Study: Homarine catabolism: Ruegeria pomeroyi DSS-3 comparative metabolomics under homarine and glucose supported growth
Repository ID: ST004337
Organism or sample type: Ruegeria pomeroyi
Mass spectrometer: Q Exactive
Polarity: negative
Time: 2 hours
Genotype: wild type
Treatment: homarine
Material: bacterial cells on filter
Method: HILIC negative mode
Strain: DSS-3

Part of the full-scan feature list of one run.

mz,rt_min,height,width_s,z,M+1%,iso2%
248.0799,5.46,5.7e4,77,-,-,-
123.0189,5.46,5.0e4,8,-,-,-
187.0619,5.46,4.9e4,8,-,-,-
61.0259,5.46,3.6e4,14,-,-,-
206.1625,5.47,3.8e4,5,-,-,-
146.9651,5.51,4.1e4,19,-,-,-
206.0465,5.52,4.9e4,18,-,-,-
119.0240,5.55,4.6e4,15,-,-,-
164.0457,5.55,3.5e4,9,-,-,-
84.0272,5.55,3.4e4,11,-,-,-
89.0232,5.57,1.2e5,64,-,-,-
152.0457,5.57,4.7e4,18,-,-,-
146.0349,5.57,3.2e4,6,-,-,-
79.9561,5.58,4.3e4,25,-,-,-
241.2171,5.58,4.1e4,17,-,-,-
164.0709,5.63,2.1e5,27,-,-,-
202.0728,5.66,5.9e4,24,-,-,-
294.1794,5.66,5.3e4,49,-,-,-
133.0396,5.66,4.5e4,12,-,-,-
61.0272,5.66,4.0e4,6,-,-,-
226.8734,5.68,3.9e4,41,-,-,-
107.0370,5.68,3.4e4,30,-,-,-
76.9868,5.69,4.9e4,28,-,-,-
126.9040,5.69,4.0e4,23,-,-,-
102.0549,5.72,1.1e5,51,-,-,-
115.0025,5.72,4.3e4,36,-,-,-
146.0238,5.72,3.4e4,15,-,-,-
110.0429,5.72,3.4e4,26,-,-,-
71.0126,5.74,3.7e4,17,-,-,-
157.0114,5.74,3.2e4,11,-,-,-
189.0774,5.75,8.9e4,7,-,-,-
165.0774,5.75,5.8e4,33,-,-,-
127.0502,5.75,4.8e4,13,-,-,-
114.9345,5.75,4.5e4,24,-,-,-
151.0616,5.75,3.2e4,15,-,-,-
120.0556,5.77,2.8e5,10,-,-,-
121.0509,5.77,2.3e5,11,-,-,-
136.0506,5.77,2.0e5,11,-,-,-
105.0446,5.77,2.0e5,19,-,-,-
66.0085,5.77,1.9e5,12,-,-,-
133.0509,5.77,1.8e5,7,-,-,-
148.0507,5.77,1.8e5,19,-,-,-
130.0400,5.77,1.8e5,7,-,-,-
159.0667,5.77,1.7e5,5,-,-,-
122.0349,5.77,1.4e5,12,-,-,-
99.0188,5.77,1.4e5,27,-,-,-
111.0552,5.77,1.2e5,16,-,-,-
144.0557,5.77,7.4e4,24,-,-,-
98.0348,5.77,5.1e4,31,-,-,-
172.1211,5.79,5.0e4,29,-,-,-
61.0147,5.85,5.6e4,25,-,-,-
143.1068,5.86,1.2e5,81,-,-,-
206.0464,5.86,3.4e4,21,-,-,-
61.0056,5.86,3.3e4,16,-,-,-
111.0552,5.88,1.2e5,6,-,-,-
228.0696,5.88,3.6e4,30,-,-,-
269.2486,5.89,3.9e4,15,-,-,-
114.9351,5.89,3.9e4,7,-,-,-
104.0242,5.89,3.4e4,5,-,-,-
187.0618,5.89,3.4e4,7,-,-,-
61.0169,5.91,8.6e4,6,-,-,-
265.1576,5.91,3.5e4,22,-,-,-
61.0271,5.91,3.2e4,7,-,-,-
135.0553,5.97,6.1e4,16,-,-,-
116.0342,5.97,3.3e4,11,-,-,-
239.1399,5.99,9.7e4,132,-,-,-
61.0359,6.00,6.7e4,13,-,-,-
95.0682,6.00,5.5e4,19,-,-,-
150.0664,6.02,3.0e5,4,-,-,-
124.0505,6.02,3.0e5,4,-,-,-
123.0553,6.02,2.7e5,11,-,-,-
95.0239,6.02,2.6e5,4,-,-,-
147.0667,6.02,2.4e5,4,-,-,-
108.0191,6.02,2.2e5,5,-,-,-
118.0399,6.02,2.1e5,15,-,-,-
175.0618,6.02,2.0e5,5,-,-,-
138.0663,6.02,2.0e5,6,-,-,-
135.0665,6.02,1.9e5,4,-,-,-
159.0668,6.02,1.8e5,4,-,-,-
157.0510,6.02,1.8e5,7,-,-,-
149.0459,6.02,1.7e5,5,-,-,-
108.0555,6.02,1.7e5,4,-,-,-
162.0664,6.02,1.6e5,5,-,-,-
125.0346,6.02,1.5e5,5,-,-,-
161.0459,6.02,1.4e5,6,-,-,-
97.0395,6.02,1.4e5,12,-,-,-
113.0345,6.02,1.3e5,6,-,-,-
177.0774,6.02,1.3e5,6,-,-,-
69.0082,6.02,1.3e5,12,-,-,-
152.0456,6.02,1.3e5,5,-,-,-
172.0621,6.02,1.3e5,5,-,-,-
189.0774,6.02,1.2e5,11,-,-,-
134.0713,6.02,1.2e5,4,-,-,-
160.0619,6.02,1.2e5,8,-,-,-
190.0728,6.02,1.2e5,6,-,-,-
202.0728,6.02,1.2e5,7,-,-,-
84.0191,6.02,1.1e5,6,-,-,-
67.0289,6.02,1.1e5,8,-,-,-
135.0302,6.02,1.1e5,6,-,-,-
173.0824,6.02,1.1e5,10,-,-,-
